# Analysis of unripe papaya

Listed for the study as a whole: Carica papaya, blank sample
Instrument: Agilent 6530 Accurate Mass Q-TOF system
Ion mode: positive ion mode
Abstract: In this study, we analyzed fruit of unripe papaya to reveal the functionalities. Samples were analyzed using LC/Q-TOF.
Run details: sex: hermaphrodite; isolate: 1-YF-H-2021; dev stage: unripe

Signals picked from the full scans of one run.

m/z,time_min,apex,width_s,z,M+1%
291.096,17.95,2.0e3,5,-,-
325.221,17.95,2.0e3,6,-,-
247.684,17.95,1.2e3,2,-,-
244.181,17.96,1.3e3,5,-,-
335.225,17.96,1.2e3,3,-,-
245.187,17.97,2.2e3,3,-,-
223.987,17.98,1.7e3,28,-,-
246.178,17.98,1.5e3,2,2,40
550.324,17.98,1.2e3,4,1,37
198.939,17.98,1.2e3,8,-,-
247.187,18.00,3.6e3,2,-,-
247.183,18.01,3.2e3,6,-,-
239.181,18.01,3.1e3,5,-,-
149.951,18.06,1.6e3,2,-,-
151.949,18.08,1.2e3,27,-,-
247.186,18.08,2.1e3,9,-,-
223.990,18.12,1.7e3,3,-,-
149.953,18.14,1.8e3,14,-,-
128.025,18.15,1.4e3,15,-,-
158.004,18.15,1.2e3,2,-,-
255.938,18.16,1.2e3,12,-,-
245.185,18.17,1.3e3,1,-,-
362.100,18.18,2.5e3,4,-,-
324.141,18.18,2.2e3,4,-,-
162.090,18.18,1.6e3,4,-,-
346.124,18.19,2.1e3,5,-,-
324.146,18.19,2.0e3,4,-,-
341.170,18.19,3.9e3,4,-,-
232.118,18.20,1.3e3,4,-,-
594.353,18.20,1.3e3,2,-,-
329.115,18.22,1.9e3,3,1,29
246.176,18.22,1.5e3,7,-,-
292.190,18.23,1.4e3,2,-,-
158.967,18.24,2.1e3,4,-,-
163.132,18.25,1.2e3,10,-,-
237.172,18.25,1.3e3,8,-,-
251.689,18.26,3.1e3,2,-,-
502.372,18.27,1.9e3,5,1,30
477.361,18.27,1.2e3,7,-,-
152.037,18.28,1.3e3,11,-,-
265.185,18.33,1.8e3,3,-,-
183.185,18.34,3.2e3,5,-,-
140.953,18.35,1.2e3,4,-,-
239.180,18.36,1.3e3,3,-,-
379.247,18.38,1.3e3,4,-,-
143.001,18.40,2.0e3,19,-,-
262.191,18.41,1.5e3,6,-,-
270.209,18.44,1.3e3,3,-,-
240.195,18.44,1.2e3,3,-,-
239.689,18.45,3.4e3,4,2,43
501.366,18.45,3.4e3,3,1,40
251.691,18.46,1.7e3,3,-,-
619.170,18.47,2.8e3,4,1,28
223.987,18.49,1.8e3,36,-,-
152.035,18.49,1.4e3,1,-,-
182.969,18.51,1.5e3,6,-,-
401.261,18.52,1.3e3,4,-,-
369.274,18.54,1.3e3,3,-,-
149.952,18.55,1.9e3,21,-,-
252.186,18.55,1.4e3,5,-,-
151.948,18.55,1.2e3,9,-,-
122.963,18.57,1.6e3,55,-,-
239.688,18.57,1.4e3,5,-,-
238.680,18.59,2.9e3,7,-,-
149.953,18.61,1.8e3,6,-,-
163.131,18.63,1.7e3,15,-,-
423.270,18.66,1.2e3,4,-,-
238.681,18.69,2.5e3,13,-,-
158.966,18.70,2.0e3,3,-,-
460.118,18.70,1.5e3,5,-,-
598.244,18.71,2.8e3,4,1,34
479.086,18.71,2.0e3,4,-,-
149.952,18.73,1.5e3,6,-,-
198.940,18.73,1.2e3,19,-,-
476.357,18.75,1.9e3,5,-,-
143.000,18.76,2.2e3,27,-,-
254.692,18.76,1.7e3,3,-,-
223.990,18.80,1.9e3,2,-,-
445.288,18.80,1.2e3,3,2,40
158.965,18.81,2.3e3,16,-,-
251.187,18.81,1.6e3,1,-,-
149.952,18.81,1.6e3,16,-,-
234.075,18.83,1.6e3,4,-,-
240.698,18.85,1.3e3,4,-,-
158.043,18.86,1.2e3,3,-,-
476.355,18.86,1.8e3,5,-,-
254.194,18.89,1.9e3,3,-,-
238.683,18.93,1.9e3,11,-,-
128.024,18.93,1.3e3,13,-,-
476.354,18.93,1.6e3,4,-,-
598.244,18.95,1.5e3,4,-,-
476.356,18.97,1.7e3,21,-,-
158.002,18.98,1.3e3,17,-,-
400.100,18.99,3.0e3,4,-,-
122.962,18.99,1.6e3,2,-,-
252.195,19.01,3.3e3,5,2,39
223.990,19.03,1.3e3,2,-,-
149.953,19.08,1.8e3,7,-,-
403.256,19.08,1.3e3,2,-,-
403.263,19.10,1.3e3,2,-,-
